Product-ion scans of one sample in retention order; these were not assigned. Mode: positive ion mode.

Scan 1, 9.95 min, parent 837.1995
809.020/47|807.998/100|807.772/10|804.024/12|801.424/9|691.429/10|637.119/10|603.534/21|575.504/11|573.486/17|571.782/11|533.981/11|533.825/13|529.210/15|499.041/9|430.071/10|429.276/10|429.080/9|425.063/10|419.000/18|411.756/10|368.985/12|355.074/23|303.026/10|281.050/22|240.087/11|219.219/10|209.014/11

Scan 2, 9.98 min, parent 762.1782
722.040/17|537.970/29|536.973/20|535.983/21|534.961/22|491.053/26|489.073/52|476.011/18|475.001/38|460.957/17|420.997/23|419.999/22|418.995/100|415.036/55|400.982/96|362.030/18|361.019/32|359.031/19|356.070/80|355.069/53|300.063/18|299.067/52|285.009/19|281.048/19|239.093/25|225.040/34|223.063/36|222.127/20

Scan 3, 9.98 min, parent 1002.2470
503.116/18|490.058/19|489.054/65|476.998/18|447.092/19|445.118/17|432.088/20|431.061/19|429.088/39|419.998/21|418.995/17|417.032/19|416.033/28|415.035/96|373.106/22|372.108/20|371.100/22|360.045/29|359.032/54|357.067/48|356.068/35|355.069/100|300.061/22|299.065/36|297.081/31|285.007/17|283.025/22|223.065/46

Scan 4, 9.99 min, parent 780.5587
736.049/7|696.000/6|695.000/8|693.995/100|504.109/8|447.103/5|431.083/16|430.095/10|429.099/8|417.050/5|416.045/5|375.069/6|374.098/18|373.095/16|372.100/29|371.098/17|360.034/8|358.067/13|357.065/18|356.068/27|355.067/26|301.058/6|300.059/7|299.061/18|267.004/6|225.055/8|224.061/8|223.062/17

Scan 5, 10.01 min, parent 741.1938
417.040/8|416.039/14|415.035/13|361.029/11|360.032/16|359.029/72|357.067/5|355.069/16|344.976/18|343.001/6|341.015/31|327.969/6|326.962/11|324.987/5|302.069/5|301.060/14|300.060/30|299.062/100|286.012/6|285.006/9|283.030/8|282.053/8|281.050/41|266.998/7|240.094/5|239.094/32|226.050/11|225.040/6

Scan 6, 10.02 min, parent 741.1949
429.089/5|416.036/9|415.038/27|361.026/12|360.030/21|359.028/68|357.067/5|356.067/4|355.070/16|346.974/4|345.974/6|344.975/18|343.013/6|342.019/4|341.019/22|326.966/9|301.061/13|300.060/24|299.062/100|285.011/10|283.040/4|282.051/6|281.050/27|268.978/5|240.095/5|239.094/25|225.042/18|221.084/9

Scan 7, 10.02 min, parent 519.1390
517.339/5|415.031/6|399.008/5|361.026/6|359.027/10|357.060/7|345.972/10|344.974/17|344.032/7|342.997/6|341.011/6|327.970/8|326.965/9|317.874/6|301.053/7|300.058/11|299.061/100|286.010/7|283.027/16|282.053/12|281.051/41|268.010/5|239.102/7|226.044/8|225.046/17|221.085/9|209.020/6|184.894/5

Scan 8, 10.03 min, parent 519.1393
517.331/8|447.305/7|377.247/9|359.029/21|345.969/9|344.979/55|328.973/11|326.960/15|324.992/10|301.065/28|300.062/62|299.061/100|285.012/7|284.056/7|283.030/18|283.001/10|282.971/9|282.052/18|281.051/39|269.001/10|267.000/16|265.027/6|240.093/7|235.063/7|229.998/8|226.045/12|225.045/8|190.909/18

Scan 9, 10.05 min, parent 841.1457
785.187/10|784.190/18|783.186/56|782.571/5|782.184/51|782.098/8|781.189/100|759.504/6|735.048/8|625.040/7|603.399/7|551.524/6|550.283/8|494.299/6|475.035/7|431.086/7|417.030/7|415.027/5|401.893/6|357.057/9|356.069/11|355.165/6|355.077/6|349.255/6|343.018/6|301.059/6|277.187/8|207.046/9

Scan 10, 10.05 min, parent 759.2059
713.952/41|458.974/11|429.090/30|419.997/18|416.030/15|415.039/30|373.097/11|361.031/17|360.028/29|359.030/56|356.072/32|355.068/100|346.965/13|345.973/19|341.022/24|300.060/22|299.061/97|298.076/10|286.012/13|285.010/37|281.053/20|266.996/23|240.096/13|239.096/32|229.003/11|225.084/10|225.043/23|223.067/13

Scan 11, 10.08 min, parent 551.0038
548.309/55|548.193/57|547.488/81|530.336/56|529.497/99|513.411/84|505.054/59|481.986/62|453.955/88|447.221/71|442.465/63|423.484/56|417.161/56|387.188/75|371.105/67|363.011/66|357.903/67|357.144/48|355.070/67|351.716/74|337.859/65|310.144/100|306.001/84|299.070/75|269.079/52|268.258/54|239.094/97|207.018/74

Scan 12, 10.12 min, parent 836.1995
808.002/100|753.120/15|565.079/15|564.083/19|563.067/43|505.318/15|493.014/24|491.057/19|489.056/30|475.994/33|475.011/36|460.947/15|418.986/27|415.038/41|401.985/20|400.997/20|371.107/22|360.029/19|359.023/20|357.062/35|356.069/54|355.069/51|344.977/30|304.020/16|299.069/17|228.090/15|226.038/25|225.044/20

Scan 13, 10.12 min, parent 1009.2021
1009.207/100|1007.497/12|1007.192/84|994.060/15|852.960/17|804.039/12|782.189/14|781.202/18|653.051/18|581.078/12|503.122/16|503.105/13|445.108/16|429.078/15|419.036/16|418.964/12|417.058/17|371.101/14|361.055/14|361.025/14|359.039/38|357.063/35|355.077/36|300.056/13|297.086/17|286.019/12|285.010/14|237.071/13

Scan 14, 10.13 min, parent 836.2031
836.197/19|808.993/22|808.000/100|781.202/20|586.996/15|541.140/18|534.997/25|534.966/24|489.059/47|476.001/19|474.994/23|464.757/20|440.342/15|415.032/19|386.220/18|360.033/20|359.027/48|357.065/25|356.074/40|355.073/45|344.976/55|341.010/16|303.021/24|299.061/33|285.008/40|239.096/18|223.063/72|221.258/16

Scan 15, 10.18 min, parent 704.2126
589.522/12|579.980/16|431.080/7|430.100/8|429.089/21|373.085/8|371.100/7|360.028/12|359.027/53|357.069/15|356.073/26|355.068/100|345.972/6|341.027/10|326.963/6|303.017/13|301.067/13|299.062/25|287.017/7|285.015/25|281.052/16|270.963/6|267.999/7|266.996/14|227.025/9|225.037/21|224.067/7|223.074/9

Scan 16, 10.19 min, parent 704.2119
702.505/8|701.486/14|579.987/7|576.263/7|429.088/31|373.076/16|360.030/11|359.029/43|358.064/7|357.073/44|357.036/7|356.070/17|355.067/100|341.034/8|300.056/11|299.061/48|297.077/8|287.006/11|285.011/27|281.051/14|268.986/9|268.820/7|267.001/19|228.016/8|227.036/8|226.041/19|225.048/28|223.063/44

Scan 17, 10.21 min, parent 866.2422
863.575/10|535.211/9|524.185/12|503.097/12|479.224/9|429.089/16|425.328/10|416.043/10|410.667/10|371.099/45|360.024/10|359.032/51|357.065/12|356.069/71|355.073/100|303.179/12|301.060/31|300.063/19|299.064/26|297.057/16|281.049/12|268.981/9|267.012/10|240.078/9|237.085/10|233.184/10|225.055/9|223.065/49

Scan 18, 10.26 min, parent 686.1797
599.936/7|585.467/5|564.507/7|430.102/6|429.086/29|373.085/9|372.108/9|360.034/18|359.032/21|357.068/29|356.074/19|355.069/100|334.172/6|303.012/10|301.055/7|300.066/16|299.061/60|297.086/7|285.015/12|283.042/12|281.050/17|267.000/7|239.089/6|227.025/7|225.043/50|224.065/15|223.063/40|207.031/14

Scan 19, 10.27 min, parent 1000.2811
997.152/7|682.992/9|563.109/8|501.105/8|431.085/7|430.080/12|429.088/38|372.103/11|371.104/13|361.030/11|359.027/27|358.058/10|357.073/16|356.068/17|355.066/100|345.003/7|342.007/7|301.067/10|299.064/36|298.078/7|297.081/24|286.019/11|285.009/16|281.048/15|266.995/9|227.017/11|224.066/8|223.062/8

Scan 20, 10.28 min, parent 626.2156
429.091/5|372.106/5|371.104/8|361.028/6|360.029/13|359.029/26|357.067/16|356.071/20|355.071/100|341.018/18|303.020/7|301.059/8|300.063/11|299.061/60|286.011/11|285.009/55|283.025/8|282.054/10|281.052/16|269.975/6|268.983/5|267.002/6|228.021/6|227.023/7|225.043/22|224.064/5|223.066/44|207.034/8

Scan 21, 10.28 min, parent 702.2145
629.437/17|589.496/12|489.049/11|478.994/14|476.003/15|475.005/50|420.990/19|420.001/12|418.992/17|402.962/12|402.009/14|401.991/13|401.004/27|360.026/28|359.031/100|356.070/17|355.075/78|300.936/16|299.064/29|285.011/36|281.047/11|266.997/16|240.095/21|239.095/51|225.045/47|223.063/45|222.088/12|221.085/24

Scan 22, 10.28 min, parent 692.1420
692.136/100|689.489/6|632.197/8|609.023/9|594.448/7|589.043/7|579.546/8|577.514/10|431.088/9|373.096/12|360.032/9|359.064/10|358.067/44|357.067/47|356.072/11|355.088/8|301.062/17|300.060/30|299.060/19|288.005/13|287.002/12|283.048/10|282.050/10|245.092/6|226.053/20|225.045/21|224.061/21|223.061/11

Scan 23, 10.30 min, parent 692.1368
692.136/100|689.502/48|657.420/20|653.942/23|631.173/34|576.510/46|514.974/18|479.818/21|429.090/19|376.077/18|373.111/23|359.081/18|359.059/22|358.076/54|357.068/31|356.066/28|313.260/21|311.293/21|307.209/22|301.070/19|300.060/63|281.058/19|266.995/19|225.066/22|223.075/39|207.135/28|207.028/18|190.904/20

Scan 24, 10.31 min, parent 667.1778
589.510/7|575.435/5|551.512/7|421.002/10|418.995/11|400.981/5|385.235/5|382.013/7|361.028/18|359.026/100|356.076/5|355.072/21|342.018/11|341.020/53|326.990/11|325.985/7|324.997/5|304.151/5|299.060/12|285.009/25|281.122/5|281.050/11|267.003/9|239.093/20|226.046/11|225.073/6|225.038/10|207.020/5

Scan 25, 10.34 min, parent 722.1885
722.185/100|432.084/11|431.083/19|429.090/12|363.024/16|362.027/28|361.024/75|360.028/35|359.066/22|359.028/34|358.070/62|357.068/81|356.070/54|355.072/41|344.016/12|343.018/13|342.010/13|301.056/34|299.061/17|287.005/22|285.008/28|283.051/15|240.076/11|239.075/29|238.080/25|237.079/57|225.061/20|223.062/18

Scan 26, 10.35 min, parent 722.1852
722.184/71|432.084/21|431.088/30|363.020/21|362.029/32|361.024/48|360.028/46|359.068/19|359.027/20|358.065/35|357.068/100|356.071/39|355.070/51|344.018/14|343.022/18|342.017/20|301.060/19|300.063/34|299.064/27|287.006/19|286.009/23|283.049/15|268.996/16|266.997/13|239.076/30|238.077/30|237.078/57|225.044/15

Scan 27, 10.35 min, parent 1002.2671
832.916/8|778.934/8|610.648/9|595.924/8|453.078/10|445.117/9|431.082/13|430.111/11|429.085/30|375.067/9|374.058/8|373.098/16|372.099/15|371.107/20|360.035/27|359.020/15|357.071/26|356.067/23|355.122/9|355.070/100|303.012/9|301.057/25|299.056/20|297.084/27|287.003/8|286.013/8|282.047/8|223.064/51

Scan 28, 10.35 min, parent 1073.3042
1041.006/9|1024.938/7|505.115/8|490.050/8|476.005/6|445.136/8|432.085/7|430.079/11|429.089/27|416.059/7|415.038/9|397.155/6|372.102/40|371.100/46|361.040/10|359.027/12|356.070/14|355.070/100|345.972/6|342.996/8|342.021/19|341.018/12|300.069/14|299.059/18|286.007/8|239.077/7|225.066/7|223.065/9

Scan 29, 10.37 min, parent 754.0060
751.493/8|750.928/6|738.536/8|713.949/38|712.965/13|711.954/100|708.004/15|693.059/6|675.954/13|654.556/11|615.529/11|605.471/13|589.013/11|563.510/25|560.161/11|557.435/10|557.078/6|542.863/14|482.344/11|359.135/19|356.943/9|281.046/13|217.140/13|180.876/16

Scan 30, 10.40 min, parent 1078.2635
564.112/24|505.088/27|491.060/24|489.056/100|477.006/23|432.067/22|431.065/56|429.079/22|419.989/21|417.046/25|416.041/23|415.040/87|401.995/20|372.101/22|371.100/92|359.031/57|358.076/20|358.042/46|357.060/60|356.080/41|355.066/84|341.030/25|301.054/20|300.073/29|299.067/26|239.108/24|225.044/41|221.098/21

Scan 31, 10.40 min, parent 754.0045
713.986/9|713.937/16|712.980/31|711.967/100|711.194/21|693.013/14|655.990/16|646.934/10|631.397/10|587.484/10|559.916/10|511.358/13|453.285/9|367.094/9|363.981/12|355.325/15|352.047/10|349.980/22|338.202/10|319.066/9|315.302/14|299.212/13|299.067/18|284.972/12|260.090/15|225.015/11|217.099/13|176.985/11

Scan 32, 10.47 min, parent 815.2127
475.015/6|429.088/6|416.037/6|415.037/23|400.997/9|360.024/9|359.028/32|357.066/20|356.071/23|355.070/100|344.978/9|343.015/5|301.054/7|300.056/13|299.062/35|285.012/25|283.033/5|282.058/7|281.051/17|265.024/5|241.100/7|240.100/12|239.094/23|227.050/5|226.041/5|225.041/6|222.084/5|221.081/8

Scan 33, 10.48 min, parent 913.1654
909.593/2|877.171/2|860.204/3|859.199/5|858.209/21|857.204/67|856.205/63|855.208/100|727.011/2|683.001/3|541.133/3|489.056/3|475.005/2|418.927/2|371.105/4|359.045/2|355.069/5|345.007/3|325.989/2|311.089/2|301.170/3|300.066/3|299.066/2

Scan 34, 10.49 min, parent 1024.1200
1020.040/3|908.996/6|898.912/5|873.078/6|860.267/5|860.192/4|859.329/3|859.200/8|858.208/37|857.212/44|856.207/79|855.206/100|781.199/3|734.968/4|728.904/3|687.711/3|679.505/5|657.638/6|644.988/6|441.150/5|417.034/6|402.988/5|400.018/5|375.065/6|372.087/4|356.081/5|350.969/9|299.060/8

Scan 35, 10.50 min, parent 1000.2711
856.313/7|856.203/10|431.095/26|430.085/32|429.088/77|375.097/9|374.076/6|372.096/8|371.100/30|361.028/7|360.032/17|359.023/20|357.068/30|356.069/40|355.071/100|341.039/9|305.008/7|303.027/12|302.059/8|300.063/25|299.062/37|297.075/14|285.019/8|282.048/8|281.049/22|225.044/29|224.063/14|223.062/53

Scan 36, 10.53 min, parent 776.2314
693.996/100|561.981/7|533.131/6|521.094/5|507.214/6|503.098/5|449.101/7|445.121/8|440.018/5|430.092/8|429.092/5|416.044/9|373.089/7|371.106/8|360.042/5|359.026/25|357.074/10|356.069/24|355.069/58|300.058/5|299.058/11|298.079/5|285.009/26|266.998/5|227.028/8|225.056/6|223.064/25|221.081/8

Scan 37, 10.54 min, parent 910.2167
856.203/20|855.219/35|746.028/16|692.487/17|564.088/18|563.071/39|550.018/21|489.052/21|475.002/100|445.119/23|431.093/16|429.089/35|420.982/18|419.002/18|417.033/20|415.036/78|359.024/35|357.067/19|356.074/27|355.070/86|344.978/24|314.805/16|299.064/60|286.007/18|284.031/17|281.052/34|223.059/21|221.105/19

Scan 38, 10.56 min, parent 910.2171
855.203/33|703.016/14|653.119/15|641.086/15|637.087/29|609.986/15|563.074/15|549.027/32|542.268/13|515.417/21|490.054/31|475.009/34|429.090/13|415.043/52|401.974/24|400.983/25|373.084/28|372.101/15|371.123/19|357.059/22|356.072/23|355.068/100|344.972/13|313.105/18|300.061/17|299.062/34|285.010/54|239.124/13

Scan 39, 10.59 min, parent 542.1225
542.122/100|419.033/5|418.041/7|417.043/9|363.025/9|362.026/8|361.026/6|348.978/10|347.976/31|346.972/18|342.016/6|328.963/7|327.965/5|303.057/21|302.059/36|301.059/63|300.061/39|299.062/33|287.012/5|284.041/12|283.049/24|282.053/17|281.049/7|243.089/5|242.091/5|241.096/7|227.041/7|225.046/7

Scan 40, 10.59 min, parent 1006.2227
1006.224/87|447.115/16|432.085/30|431.091/58|430.090/33|429.112/13|429.081/16|417.037/14|394.703/11|374.098/11|373.095/32|372.100/38|371.100/17|361.021/18|360.023/14|359.029/30|358.069/27|357.069/71|356.071/61|355.069/100|341.010/16|302.059/13|301.059/16|300.069/10|299.061/24|287.006/12|285.005/12|224.064/13

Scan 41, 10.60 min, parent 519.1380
415.038/4|398.995/3|359.026/5|345.978/16|344.976/17|327.963/7|326.965/24|303.069/3|301.059/16|300.063/14|299.061/100|297.815/3|286.007/4|284.032/6|283.059/3|283.032/4|282.053/6|281.052/31|268.978/2|266.999/5|265.022/4|239.098/10|227.020/6|225.046/11|223.062/7|209.008/2|190.902/2|187.070/3

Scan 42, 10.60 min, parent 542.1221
542.120/100|419.025/6|418.038/4|363.027/3|362.024/4|361.023/5|360.031/3|348.973/8|347.977/11|346.977/16|345.981/7|329.962/5|328.966/7|327.963/4|303.056/14|302.060/32|301.060/44|300.062/29|299.062/17|285.043/6|285.021/3|284.046/7|283.048/15|282.049/6|281.052/8|241.095/5|227.039/4|225.046/4

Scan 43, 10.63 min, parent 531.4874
529.578/3|496.248/6|483.198/8|415.030/11|414.221/3|399.004/3|362.986/6|360.016/6|359.026/17|344.974/38|341.017/13|314.931/7|305.936/8|300.075/13|299.060/100|285.010/6|283.030/19|281.051/51|239.090/13|227.019/14|225.039/13|191.003/6

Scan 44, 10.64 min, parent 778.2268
694.992/19|693.995/78|429.086/19|375.083/6|374.076/8|373.100/8|361.025/20|360.030/19|359.028/53|357.067/33|356.074/39|355.069/100|344.976/7|341.019/8|307.362/6|301.063/19|300.064/13|299.063/42|297.079/10|286.998/8|286.015/10|285.010/31|283.025/9|281.053/16|267.004/17|227.026/8|225.046/19|223.061/27

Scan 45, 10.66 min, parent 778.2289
694.983/10|693.996/93|432.096/10|429.094/28|415.032/15|372.100/15|371.101/20|360.025/20|359.029/68|358.079/11|357.067/12|356.068/20|355.070/100|341.021/9|305.020/10|301.063/15|299.064/32|285.008/36|282.048/16|281.054/12|268.978/16|239.096/11|237.080/10|227.016/11|225.046/15|224.065/9|223.061/15|217.101/10

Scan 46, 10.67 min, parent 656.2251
582.368/2|312.093/4|311.098/10|239.079/9|238.080/25|237.079/100|223.064/6

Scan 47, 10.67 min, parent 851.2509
809.006/19|808.000/100|489.062/4|445.126/8|431.084/4|430.101/4|429.086/15|418.993/5|415.035/13|373.093/9|372.114/4|371.103/15|360.033/4|359.028/14|358.071/6|357.066/16|356.070/31|355.070/56|342.017/4|341.015/12|300.059/5|299.059/14|285.008/5|281.047/6|239.092/5|225.058/4|224.061/5|223.061/14

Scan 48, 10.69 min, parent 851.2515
809.004/16|807.997/100|675.979/6|430.094/6|429.092/11|416.035/8|415.035/8|400.982/4|373.083/4|372.099/6|371.102/7|360.026/4|359.027/12|357.062/21|356.071/21|355.070/39|344.976/3|341.019/4|305.018/3|301.062/6|300.062/13|299.060/20|285.012/4|283.048/3|267.001/4|225.045/6|223.063/5|221.087/5

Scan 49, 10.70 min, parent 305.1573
305.158/100|303.145/8|278.897/11|265.108/6|259.197/8|233.891/8|220.875/9|217.886/11|216.882/21|209.020/15|186.076/4|181.105/11

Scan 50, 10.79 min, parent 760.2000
431.088/4|430.090/6|429.090/18|373.090/7|372.101/4|371.101/11|359.028/20|357.069/24|356.070/51|355.069/100|343.012/7|342.010/4|341.017/7|301.055/6|300.063/9|299.062/78|297.079/7|287.014/4|286.009/6|285.011/22|282.051/8|281.051/13|267.002/6|227.024/4|226.050/5|225.044/25|224.062/11|223.064/42

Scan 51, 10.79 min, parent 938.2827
651.171/8|431.087/9|430.089/20|429.092/36|415.040/14|373.092/15|373.058/7|372.093/7|371.101/21|360.026/12|359.035/20|357.065/23|356.069/21|355.070/100|341.020/18|340.045/8|316.938/7|314.976/8|311.102/10|300.063/9|299.060/9|297.148/9|297.090/9|281.047/11|239.100/11|238.078/15|237.080/34|225.050/8

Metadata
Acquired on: maXis
Sample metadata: run type: blank; method: C18 reversed phase, ESI, maXis Q-TOF
Study: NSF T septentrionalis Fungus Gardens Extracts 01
